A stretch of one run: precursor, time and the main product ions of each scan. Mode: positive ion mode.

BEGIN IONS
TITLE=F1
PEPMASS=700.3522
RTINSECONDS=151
86.0953 25
181.0971 13
182.0993 9
201.1243 50
229.1227 14
229.1551 100
244.0909 12
286.1414 10
288.1632 9
444.2060 17
472.2023 46
473.2048 15
590.7263 10
700.3481 19
END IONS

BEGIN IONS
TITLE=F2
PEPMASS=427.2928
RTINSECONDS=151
86.0943 30
120.0825 12
169.1347 10
170.0618 6
171.1523 7
185.1640 24
197.1071 6
201.1231 7
213.1633 13
215.1401 100
229.1512 14
279.1330 8
312.2309 9
427.2913 8
END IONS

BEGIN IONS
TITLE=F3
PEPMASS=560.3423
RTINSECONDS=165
86.0969 17
120.0811 28
187.1071 100
188.1071 5
198.1347 9
207.1145 20
216.1497 5
233.1662 22
261.1598 31
272.1767 5
300.1858 13
356.1736 5
372.1706 5
374.2508 12
END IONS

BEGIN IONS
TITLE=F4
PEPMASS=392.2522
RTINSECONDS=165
86.0952 54
99.0854 14
120.0814 100
167.0727 12
199.1800 18
200.1027 12
221.0781 19
233.1619 65
234.1650 37
238.0895 11
256.0874 11
261.1597 32
389.6888 13
392.2577 13
END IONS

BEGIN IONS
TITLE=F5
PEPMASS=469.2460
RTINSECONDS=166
197.0982 10
207.0907 19
209.1079 11
211.1211 35
225.1390 18
226.1317 11
269.1248 12
284.1399 11
285.1592 42
286.1584 22
343.1624 11
344.1703 100
345.1692 32
469.2451 30
END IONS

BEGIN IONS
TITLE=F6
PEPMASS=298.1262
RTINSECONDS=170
152.0597 8
154.0750 7
157.0638 25
165.0682 9
175.0807 9
176.0633 7
183.0846 9
183.1097 8
187.0541 7
221.0438 16
279.1123 8
280.2129 7
285.1066 7
298.1261 100
END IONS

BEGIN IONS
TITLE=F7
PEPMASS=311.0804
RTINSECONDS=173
86.9846 14
89.0693 13
92.0505 14
99.0748 17
108.0425 23
121.0600 14
172.1356 24
203.0829 13
209.1134 17
245.1029 19
249.1136 23
291.1934 14
309.1430 18
311.0778 100
END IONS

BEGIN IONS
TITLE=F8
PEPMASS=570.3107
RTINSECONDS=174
145.0983 13
147.0817 15
161.1325 41
178.1249 18
182.0772 13
185.1331 14
255.2119 19
353.1847 14
394.3235 17
412.3251 30
493.2873 18
510.2897 52
511.2867 30
570.3134 100
END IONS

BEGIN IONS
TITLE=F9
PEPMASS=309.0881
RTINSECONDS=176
178.0634 15
180.0808 22
190.0630 18
192.1374 15
205.0772 29
206.0814 42
207.0884 23
262.2219 20
263.0812 100
264.0851 20
281.0949 33
290.2082 22
291.2198 20
309.0894 73
END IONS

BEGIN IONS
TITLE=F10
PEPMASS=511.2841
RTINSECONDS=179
85.0268 16
130.0834 18
131.1006 10
143.0785 12
186.1185 10
196.1113 13
210.1136 10
227.1815 12
331.2043 13
411.2452 15
412.2493 10
413.2570 15
490.2664 12
511.2822 100
END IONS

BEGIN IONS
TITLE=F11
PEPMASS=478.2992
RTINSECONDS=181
206.1928 2
207.0920 3
208.0944 2
301.1544 4
329.1566 4
359.1579 2
380.3316 100
381.3359 31
382.3389 5
398.3418 38
399.3462 7
475.2128 4
478.3009 61
END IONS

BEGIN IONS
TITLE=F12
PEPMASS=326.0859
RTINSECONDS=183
123.0257 100
124.0280 6
125.0184 3
154.1226 3
172.1303 11
188.0719 14
189.0742 4
216.0657 73
217.0681 7
283.0474 5
284.0425 6
289.1731 4
324.1978 3
326.0840 71
END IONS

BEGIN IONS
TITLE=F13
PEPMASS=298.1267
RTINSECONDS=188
123.0233 11
123.1172 14
124.0337 19
154.0668 23
155.0785 16
165.0738 16
184.0839 18
189.1095 13
210.1157 12
239.0525 22
243.1162 13
267.0855 16
279.1934 12
298.1300 100
END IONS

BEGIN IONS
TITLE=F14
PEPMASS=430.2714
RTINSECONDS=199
85.0261 9
109.1017 11
133.0998 11
142.0259 100
179.1364 9
180.1373 9
185.1269 9
197.1280 14
207.1034 9
231.1784 12
233.1151 12
309.1294 11
412.3209 10
428.2968 27
END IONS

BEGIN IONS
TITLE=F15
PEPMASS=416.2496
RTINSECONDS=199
93.0680 20
124.1189 17
141.0723 13
145.0996 12
170.1012 18
184.1187 22
196.1150 13
212.1526 16
224.1099 28
230.1199 100
242.1201 89
279.2314 12
288.1215 67
414.3365 76
END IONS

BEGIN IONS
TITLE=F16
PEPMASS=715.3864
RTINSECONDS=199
86.0947 27
105.0640 22
130.0658 14
132.0836 14
164.0276 17
171.1149 25
181.0609 23
181.1019 14
187.1434 38
188.1024 17
199.0647 16
199.1798 14
216.0978 100
329.1810 34
END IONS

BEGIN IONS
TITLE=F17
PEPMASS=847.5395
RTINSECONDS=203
121.1059 4
161.1361 4
175.1508 5
189.1248 4
195.1395 10
201.1633 5
221.1500 4
261.1842 4
263.2021 6
266.9328 5
339.2681 13
357.2788 100
358.2850 19
807.9980 11
END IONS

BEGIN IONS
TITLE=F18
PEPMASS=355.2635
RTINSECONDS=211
81.0680 7
93.0691 8
107.0868 7
109.1006 6
119.0848 8
131.0849 9
145.1008 11
147.1157 9
159.1128 7
211.1474 6
213.1607 6
239.1781 9
245.1554 7
355.2643 100
END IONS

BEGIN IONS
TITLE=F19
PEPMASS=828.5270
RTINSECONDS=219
180.0801 20
190.0632 20
206.0848 16
207.0913 100
208.0909 13
235.0961 75
291.1499 61
292.1506 14
306.1682 30
352.1750 18
408.2281 20
418.2188 17
436.2348 48
437.2360 16
END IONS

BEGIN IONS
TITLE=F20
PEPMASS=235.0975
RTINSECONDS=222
152.0616 21
153.0717 27
163.0537 15
165.0739 10
176.0634 9
177.0733 9
178.0760 48
180.0794 37
190.0640 100
191.0695 13
192.0686 16
205.0760 28
206.0832 28
207.0897 81
END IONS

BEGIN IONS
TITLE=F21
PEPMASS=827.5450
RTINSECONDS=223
178.0763 11
180.0808 25
190.0648 17
206.0832 15
207.0915 100
208.0913 14
235.0976 70
291.1491 57
292.1540 13
306.1712 24
408.2279 29
418.2252 19
436.2368 55
437.2377 19
END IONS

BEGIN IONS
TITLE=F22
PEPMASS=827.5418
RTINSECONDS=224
178.0777 15
180.0803 27
190.0642 21
205.0768 12
206.0835 18
207.0913 100
208.0940 15
235.0976 71
291.1494 57
306.1719 26
352.1762 12
408.2285 19
418.2228 15
436.2332 46
END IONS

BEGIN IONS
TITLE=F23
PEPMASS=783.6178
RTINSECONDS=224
135.1156 5
201.1628 6
211.1479 5
215.1794 6
229.1585 5
321.2578 11
339.2679 27
340.2702 6
356.2951 100
357.2979 24
374.3051 35
375.3089 9
392.3163 65
393.3197 17
END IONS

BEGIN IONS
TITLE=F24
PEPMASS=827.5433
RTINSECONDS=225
180.0804 23
190.0647 26
206.0835 21
207.0907 100
208.0884 17
235.0973 76
236.1004 13
291.1503 86
306.1707 31
352.1783 16
408.2274 34
418.2229 32
436.2345 68
437.2388 27
END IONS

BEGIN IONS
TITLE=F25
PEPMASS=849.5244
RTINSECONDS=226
133.0450 4
135.0616 4
178.0767 7
179.0780 5
207.0922 24
235.0953 5
300.1490 21
301.1485 5
328.1536 5
346.1491 4
431.2096 5
458.2182 100
459.2203 27
460.2179 7
END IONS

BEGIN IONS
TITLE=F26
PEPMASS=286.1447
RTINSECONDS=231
115.0539 67
131.0908 12
135.0446 20
135.1181 10
137.0659 10
143.0492 46
171.0452 19
172.0531 11
177.1497 14
201.0551 100
202.0722 16
267.2144 15
268.0025 11
286.1463 62
END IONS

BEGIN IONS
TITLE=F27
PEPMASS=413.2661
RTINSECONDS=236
107.0860 11
109.1026 7
119.0842 4
123.1153 5
131.0869 8
143.0649 6
175.1113 5
188.1469 5
241.2003 6
289.2095 14
379.2905 5
397.3106 11
401.7229 6
413.2679 100
END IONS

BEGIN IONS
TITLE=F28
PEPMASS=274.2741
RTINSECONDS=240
81.0693 11
91.0531 12
97.0124 11
109.1044 15
111.1127 10
191.1012 11
191.9606 17
212.2365 11
213.2341 18
226.2493 29
239.2593 11
256.2643 100
257.2627 37
274.2751 95
END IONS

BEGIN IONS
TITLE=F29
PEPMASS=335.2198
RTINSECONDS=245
151.0739 1
289.2189 1
333.2098 1
335.2205 100
END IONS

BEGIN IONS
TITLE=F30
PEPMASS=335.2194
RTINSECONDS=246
97.1004 1
107.0848 1
110.1015 1
135.1186 1
158.1562 1
247.0857 1
265.7755 1
278.1635 1
291.2968 1
317.2107 1
319.2271 1
323.6928 1
333.2063 2
335.2196 100
END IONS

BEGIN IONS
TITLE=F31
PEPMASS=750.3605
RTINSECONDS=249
165.0688 33
192.0795 59
193.0845 34
207.0908 100
208.0987 32
210.0878 50
219.0924 93
220.0954 31
255.1126 39
357.2074 29
357.2739 50
521.2161 83
522.2225 32
592.3045 26
END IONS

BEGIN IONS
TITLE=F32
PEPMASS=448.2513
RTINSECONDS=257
82.0665 4
91.0522 5
95.0831 5
116.0681 8
131.0841 6
132.0120 28
166.0524 14
192.0345 13
355.2625 6
366.3026 12
388.2305 12
402.2478 8
430.2937 6
448.2513 100
END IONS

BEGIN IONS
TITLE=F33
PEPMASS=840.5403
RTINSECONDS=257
132.0084 17
159.1139 12
161.1336 14
171.1186 10
255.2119 11
357.2786 8
388.2225 14
397.3096 73
398.3168 24
415.3203 48
416.3209 9
448.2509 100
449.2513 21
450.2563 9
END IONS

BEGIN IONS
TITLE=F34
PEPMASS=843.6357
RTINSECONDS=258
133.1030 7
159.1172 11
235.1692 7
242.2018 8
289.2161 9
357.2799 15
395.2913 7
397.3105 100
398.3133 32
399.3232 7
413.3134 7
415.3221 75
416.3220 23
448.2548 10
END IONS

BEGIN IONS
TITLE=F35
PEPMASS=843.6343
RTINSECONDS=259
145.1016 10
159.1146 6
199.1455 6
227.1826 8
253.1970 7
255.2068 7
287.2031 7
357.2795 13
395.2946 16
397.3117 100
398.3127 24
413.3082 6
415.3207 62
416.3246 19
END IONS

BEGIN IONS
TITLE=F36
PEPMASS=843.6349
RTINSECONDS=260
133.0996 7
161.1329 6
171.1154 5
201.1642 5
213.1626 7
255.2133 6
289.2148 5
303.2319 7
357.2797 22
397.3116 100
398.3146 37
413.3045 8
415.3205 78
416.3271 25
END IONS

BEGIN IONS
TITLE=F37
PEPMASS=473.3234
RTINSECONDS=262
81.0339 8
121.1020 11
130.1258 9
165.0917 19
165.1664 8
191.1900 9
203.1163 10
299.1375 8
299.2616 9
355.0461 8
423.2849 11
470.2423 8
471.2898 15
473.3284 100
END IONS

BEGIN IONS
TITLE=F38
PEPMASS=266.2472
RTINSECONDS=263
105.0680 7
107.0886 8
135.1177 11
169.0449 9
183.1164 6
199.0659 7
201.1475 10
208.1735 16
221.0860 7
223.0918 8
245.1493 9
246.1360 8
251.0380 5
266.2491 100
END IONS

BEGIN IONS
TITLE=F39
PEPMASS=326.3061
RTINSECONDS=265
91.0546 5
121.0992 4
264.2700 6
278.2786 2
290.2863 6
291.2839 2
308.2516 3
308.2965 100
309.2982 20
326.3076 100
END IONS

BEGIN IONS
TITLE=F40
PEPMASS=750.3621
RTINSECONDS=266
165.0681 15
190.0665 58
191.0731 77
192.0789 37
193.0890 18
219.0936 100
312.1357 21
477.1807 17
503.2123 33
504.2190 18
521.2179 14
549.2264 17
620.2955 15
704.3442 34
END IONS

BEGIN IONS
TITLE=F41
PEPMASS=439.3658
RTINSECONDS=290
83.0841 6
95.0107 6
95.0840 8
137.0588 6
171.1161 6
205.0630 6
207.0911 11
208.0825 8
221.2216 7
271.2456 6
336.1939 6
353.1968 12
422.3414 6
439.3640 100
END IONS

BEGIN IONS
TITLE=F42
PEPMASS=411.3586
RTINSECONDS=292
81.0709 5
84.0797 93
85.0816 8
108.0434 9
130.0860 13
147.1100 6
155.0739 5
157.0958 4
159.1187 5
185.0705 6
205.0966 4
267.2827 5
348.3265 8
411.3600 100
END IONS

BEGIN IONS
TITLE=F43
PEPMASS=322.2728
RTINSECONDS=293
81.0535 100
145.1023 37
195.0711 37
197.1269 49
207.0992 73
240.1241 49
284.2977 41
287.1111 49
292.0435 59
319.0493 29
319.9449 29
320.2263 39
END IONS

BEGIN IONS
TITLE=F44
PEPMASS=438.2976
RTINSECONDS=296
84.0805 7
98.9821 5
109.0983 5
155.0098 9
175.1470 5
198.0500 6
201.1637 5
207.0950 5
235.0961 9
266.2847 100
267.2847 13
284.2949 34
420.2891 27
438.3003 85
END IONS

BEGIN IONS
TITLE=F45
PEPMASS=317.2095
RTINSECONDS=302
81.0706 9
83.0805 6
97.1021 16
107.0863 5
110.9769 5
155.0423 6
163.1458 9
175.1492 6
197.1636 6
221.2203 6
256.2728 7
298.3074 18
299.3089 8
317.2095 100
END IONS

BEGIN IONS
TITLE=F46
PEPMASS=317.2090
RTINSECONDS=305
111.1150 10
133.0969 6
149.0596 5
207.0051 4
223.0698 6
245.2206 7
285.2927 5
286.7207 5
298.3063 9
298.3330 8
299.7002 4
315.1048 5
315.2607 6
317.2096 100
END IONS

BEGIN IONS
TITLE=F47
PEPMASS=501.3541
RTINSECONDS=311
85.1022 3
167.0901 4
185.1360 4
199.0798 4
217.1157 5
217.2029 4
223.0800 5
227.1022 4
249.1126 5
401.1463 4
421.3091 4
499.2310 4
499.3394 100
501.3567 93
END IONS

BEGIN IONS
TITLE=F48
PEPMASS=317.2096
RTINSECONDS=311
111.1097 20
119.0827 29
148.1129 29
149.0593 42
151.1184 26
162.0189 14
175.0042 20
178.9613 18
181.0996 16
232.0600 14
280.2323 17
281.2362 16
298.2717 21
317.2086 100
END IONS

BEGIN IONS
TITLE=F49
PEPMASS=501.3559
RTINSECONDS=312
106.1033 6
121.1038 6
152.1435 7
161.1301 6
181.1077 7
228.1952 7
231.0583 6
433.2648 20
451.2750 16
452.2693 15
498.3091 8
498.3800 10
499.3374 94
501.3533 100
END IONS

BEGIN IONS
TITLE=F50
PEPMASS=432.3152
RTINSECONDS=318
104.0534 51
107.0184 20
120.0112 20
133.0308 64
150.0578 100
160.0423 23
173.1349 19
179.0379 52
196.0628 50
326.2674 40
358.2429 50
366.3013 32
414.3088 34
417.2732 18
END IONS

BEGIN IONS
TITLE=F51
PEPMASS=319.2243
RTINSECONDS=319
135.0836 5
146.1095 3
153.0938 3
174.9261 4
180.1034 5
205.1673 3
239.0578 3
319.2253 100
END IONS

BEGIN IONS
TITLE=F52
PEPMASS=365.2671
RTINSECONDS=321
95.0834 8
105.0692 5
107.0855 7
108.0688 5
138.1343 11
175.1453 13
205.0918 6
211.1220 7
215.1967 8
257.1195 5
263.1629 10
363.2524 11
363.3385 5
365.2693 100
END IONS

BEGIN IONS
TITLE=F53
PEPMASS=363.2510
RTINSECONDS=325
86.0786 8
109.0644 6
123.0069 4
153.1061 9
202.0710 6
307.2955 3
320.2220 6
325.2134 3
327.1808 12
346.1877 4
363.2532 100
END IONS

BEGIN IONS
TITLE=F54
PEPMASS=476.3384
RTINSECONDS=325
81.0705 5
83.0918 5
95.0861 8
123.1137 6
135.0857 5
137.0991 8
145.0923 7
153.0861 4
163.1424 5
165.0898 100
166.0969 13
212.1363 6
320.2278 4
324.2545 15
END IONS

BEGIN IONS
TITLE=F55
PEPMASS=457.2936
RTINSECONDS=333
134.1059 5
149.0949 4
165.0923 7
167.0397 4
170.1068 5
171.1209 4
175.1516 4
189.1632 6
207.0898 4
288.1526 4
373.2260 4
439.3602 6
441.3346 4
457.2921 100
END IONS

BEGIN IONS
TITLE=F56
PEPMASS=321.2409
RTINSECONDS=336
126.1391 5
127.0775 6
130.0935 6
147.1209 4
149.1289 5
161.1298 5
165.0686 5
165.0887 22
171.1429 8
203.1785 5
207.1357 5
261.1693 8
319.3102 17
321.2391 100
END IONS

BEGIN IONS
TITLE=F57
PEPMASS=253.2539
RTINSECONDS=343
81.0713 8
95.0860 17
96.0877 14
97.0989 21
111.1144 14
123.1182 16
141.1280 100
142.1298 15
143.1403 12
149.1351 7
151.1495 7
169.1566 8
235.2397 12
253.2568 54
END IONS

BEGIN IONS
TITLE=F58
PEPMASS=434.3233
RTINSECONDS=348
81.0687 5
139.1122 3
184.0707 3
207.0901 10
220.1300 3
235.0978 4
243.0632 4
291.1591 6
298.1666 3
302.2515 3
321.2357 5
321.2627 4
432.3811 4
434.3226 100
END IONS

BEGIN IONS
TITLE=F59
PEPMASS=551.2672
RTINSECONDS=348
235.1214 6
405.1761 10
407.2190 15
419.1778 7
422.2538 6
423.2600 9
435.2570 8
451.2514 9
463.2075 11
495.2677 8
523.2751 23
524.2638 7
536.2310 9
551.2656 100
END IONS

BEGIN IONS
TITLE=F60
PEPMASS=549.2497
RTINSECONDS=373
375.1594 8
389.1755 17
390.1830 11
391.1919 13
405.2087 21
406.2123 9
419.2196 10
433.1971 12
447.2138 12
461.2017 10
493.2606 23
521.2574 19
522.2548 9
549.2507 100
END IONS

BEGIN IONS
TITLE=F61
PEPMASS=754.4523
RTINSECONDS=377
178.0772 34
179.0865 14
180.0892 4
192.0815 4
271.1355 11
285.1366 20
304.1316 8
434.1943 4
596.3814 20
597.3904 7
626.3926 8
726.4401 15
727.4503 8
754.4540 100
END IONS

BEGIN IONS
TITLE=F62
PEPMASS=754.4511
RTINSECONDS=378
165.0916 6
178.0764 27
179.0834 20
192.0847 6
271.1347 11
285.1382 6
286.1405 7
304.1224 7
415.1967 7
596.3828 16
626.4020 11
726.4500 7
727.4443 9
754.4492 100
END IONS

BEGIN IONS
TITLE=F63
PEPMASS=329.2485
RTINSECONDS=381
91.0532 19
93.0670 29
95.0845 28
97.0991 25
109.1011 19
119.0852 29
135.1154 16
147.1137 17
161.1326 20
175.1491 25
239.2414 28
257.2441 17
282.2484 18
329.2484 100
END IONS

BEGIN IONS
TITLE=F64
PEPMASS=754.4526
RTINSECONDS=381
165.0898 7
176.0632 6
178.0768 43
179.0837 18
271.1354 11
285.1372 26
304.1317 15
319.2229 8
596.3872 24
597.3935 6
626.3836 7
726.4464 19
727.4560 9
754.4507 100
END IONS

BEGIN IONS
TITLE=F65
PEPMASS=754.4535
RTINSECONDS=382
178.0778 17
179.0849 23
271.1347 8
285.1391 16
304.1334 8
306.0774 8
324.0879 10
415.2006 8
434.1937 7
596.3834 20
597.3885 7
626.3979 7
726.4456 17
754.4534 100
END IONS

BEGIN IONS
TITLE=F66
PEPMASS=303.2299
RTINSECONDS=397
85.0973 3
91.0531 6
107.0848 4
121.1003 3
133.0814 4
173.1322 4
189.1322 4
207.1765 4
217.1900 4
221.1943 4
245.2288 6
275.2499 4
285.2580 4
303.2310 100
END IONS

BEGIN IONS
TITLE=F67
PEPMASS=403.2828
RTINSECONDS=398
76.0396 7
83.0826 4
91.0633 6
135.1140 6
146.0737 8
151.1437 5
165.0827 7
175.0738 6
226.2270 7
301.2123 4
365.2607 6
401.2618 23
401.3347 5
403.2843 100
END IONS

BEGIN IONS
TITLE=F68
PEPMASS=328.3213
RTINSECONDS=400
85.0648 24
95.0862 21
100.1212 10
133.0940 15
135.1243 12
137.1305 12
154.0321 10
191.0001 12
205.0095 17
219.0354 11
270.2723 11
291.1944 17
311.3080 22
328.3258 100
END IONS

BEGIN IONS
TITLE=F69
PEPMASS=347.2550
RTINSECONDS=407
86.0945 5
151.1233 6
197.0064 5
200.1516 5
233.0337 3
243.0930 3
255.2612 4
256.1155 3
275.1212 5
347.2585 100
END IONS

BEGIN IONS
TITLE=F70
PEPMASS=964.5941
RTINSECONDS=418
404.1987 4
405.2072 7
419.2234 9
420.2275 4
433.2063 5
433.2370 4
434.2450 4
435.2512 8
447.2193 12
448.2180 4
507.2754 6
535.2703 100
536.2736 36
537.2764 5
END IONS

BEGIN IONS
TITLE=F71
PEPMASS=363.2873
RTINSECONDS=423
84.0429 1
101.0586 1
109.0975 1
111.1148 1
149.0179 1
217.0879 1
235.1464 1
237.1599 1
263.1498 1
359.9798 1
361.1405 1
361.1852 1
363.2869 100
END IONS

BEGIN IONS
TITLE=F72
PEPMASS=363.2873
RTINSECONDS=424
153.0217 5
200.1429 5
282.1532 4
361.3762 3
363.2864 100
END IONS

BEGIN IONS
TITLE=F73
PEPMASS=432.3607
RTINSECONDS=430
123.0793 2
150.0674 5
151.0749 22
152.0796 2
191.1077 5
414.3499 100
415.3534 26
416.3574 4
432.3604 2
END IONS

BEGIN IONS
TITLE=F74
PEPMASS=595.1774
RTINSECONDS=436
449.0789 12
450.0886 9
463.0900 8
464.1063 23
465.1055 9
466.1126 10
478.1208 14
479.1284 21
481.1351 11
492.0975 7
494.1540 61
495.1560 17
496.1491 18
595.1763 100
END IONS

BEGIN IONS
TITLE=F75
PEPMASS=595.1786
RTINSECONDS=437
137.0943 11
448.0784 9
464.1090 25
465.1030 16
466.1072 15
478.1224 10
479.1272 30
480.1270 12
481.1333 14
493.1094 20
494.1519 100
495.1577 18
496.1550 16
595.1741 54
END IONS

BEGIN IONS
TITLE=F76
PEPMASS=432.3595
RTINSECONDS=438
123.0784 9
150.0663 13
151.0751 100
152.0797 6
175.0730 5
191.1053 14
192.1077 7
204.1175 6
205.1293 5
206.1245 4
207.0920 4
414.3530 12
430.3450 6
432.3611 45
END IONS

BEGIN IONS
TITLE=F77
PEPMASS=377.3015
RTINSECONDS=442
118.9413 8
120.0699 10
121.1025 5
148.1216 9
183.1102 5
303.2379 7
340.2696 6
375.2319 5
375.2627 7
377.3017 100
END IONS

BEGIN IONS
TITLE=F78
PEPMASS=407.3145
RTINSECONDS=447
81.0754 7
109.0603 6
119.0848 7
137.0974 7
145.1137 8
161.1331 7
172.1250 7
179.1040 6
251.2330 7
258.1374 6
305.2390 10
333.3152 6
349.3466 8
407.3177 100
END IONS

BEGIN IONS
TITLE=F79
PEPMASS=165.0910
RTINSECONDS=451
79.0571 16
84.0476 10
95.0597 12
107.0524 7
120.0818 6
121.0646 9
124.0874 23
131.0488 7
137.0938 7
138.1047 12
139.1030 14
165.0910 100
END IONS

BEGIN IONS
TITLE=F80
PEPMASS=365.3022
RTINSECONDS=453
123.0432 3
123.0798 4
211.0576 3
236.1788 4
265.2471 4
309.1283 3
335.3295 3
342.9486 3
348.2463 3
350.2015 4
363.1670 4
363.2067 3
363.3758 6
365.2994 100
END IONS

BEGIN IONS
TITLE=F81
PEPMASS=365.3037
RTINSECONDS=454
75.0387 1
85.1050 1
115.0746 1
165.0948 1
187.1478 1
233.1106 1
237.2135 1
275.2320 1
326.0316 1
349.2801 1
349.3706 1
363.1613 1
363.2910 3
365.3039 100
END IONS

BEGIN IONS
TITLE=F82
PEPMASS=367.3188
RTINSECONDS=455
365.3039 11
367.3192 100
END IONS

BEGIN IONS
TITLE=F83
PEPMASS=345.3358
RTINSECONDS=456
75.0427 100
76.0483 12
85.0867 7
85.0996 22
93.0533 58
99.1218 12
113.1323 17
133.1024 8
141.1643 13
149.0319 8
285.2792 15
307.2596 13
328.3287 7
343.1453 7
END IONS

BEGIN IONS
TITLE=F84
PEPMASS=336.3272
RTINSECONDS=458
95.0855 3
107.0885 2
165.0888 2
173.1314 2
185.1591 2
205.1875 2
210.1850 2
247.1062 2
280.2549 2
319.2953 2
320.2637 2
322.1047 2
334.2189 2
336.3276 100
END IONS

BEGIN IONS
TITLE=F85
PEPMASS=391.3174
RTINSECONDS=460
97.1042 7
111.1156 4
136.0259 4
154.0613 3
159.1145 5
187.1469 3
204.1810 3
237.1040 5
291.1282 3
337.1374 4
344.2649 4
389.3586 3
389.4005 3
391.3181 100
END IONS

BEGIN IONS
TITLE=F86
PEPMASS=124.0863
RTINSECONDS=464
83.0628 14
124.0871 100
END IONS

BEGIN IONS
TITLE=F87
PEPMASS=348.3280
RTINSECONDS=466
81.0679 5
86.0727 12
86.0968 16
107.0872 7
108.0882 10
109.0992 8
170.0903 8
179.0254 8
180.1726 7
194.1255 7
348.3307 100
END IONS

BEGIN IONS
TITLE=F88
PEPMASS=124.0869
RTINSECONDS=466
107.0608 24
124.0871 100
END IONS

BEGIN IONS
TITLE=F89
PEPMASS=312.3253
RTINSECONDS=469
102.0889 5
107.0891 5
110.0938 6
116.1077 5
124.0833 7
130.1230 6
135.1169 11
153.1239 6
204.1144 5
235.2368 7
265.2532 6
266.1869 5
269.2792 7
312.3255 100
END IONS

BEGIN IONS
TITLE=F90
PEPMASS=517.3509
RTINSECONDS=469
150.0561 6
179.0238 6
184.1666 7
209.0723 6
279.2317 5
301.1536 5
384.3643 6
427.3633 7
456.3463 6
457.3281 40
457.3818 12
458.3332 5
497.2404 4
517.3508 100
END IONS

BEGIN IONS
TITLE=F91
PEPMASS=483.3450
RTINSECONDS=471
81.0700 4
123.0399 4
123.1157 4
146.9715 4
223.0927 4
293.1347 5
296.2553 5
369.1801 4
426.3714 4
441.2968 3
471.2336 5
481.2386 5
481.3385 4
483.3437 100
END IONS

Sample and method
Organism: Homo sapiens
Acquired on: maXis
Study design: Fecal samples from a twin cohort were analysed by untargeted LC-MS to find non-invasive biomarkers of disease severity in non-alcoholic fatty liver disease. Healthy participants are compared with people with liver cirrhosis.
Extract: methanol-water (1:1)
Material: feces
Clinical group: healthy
Method: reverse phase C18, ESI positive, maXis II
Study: twin study
MassIVE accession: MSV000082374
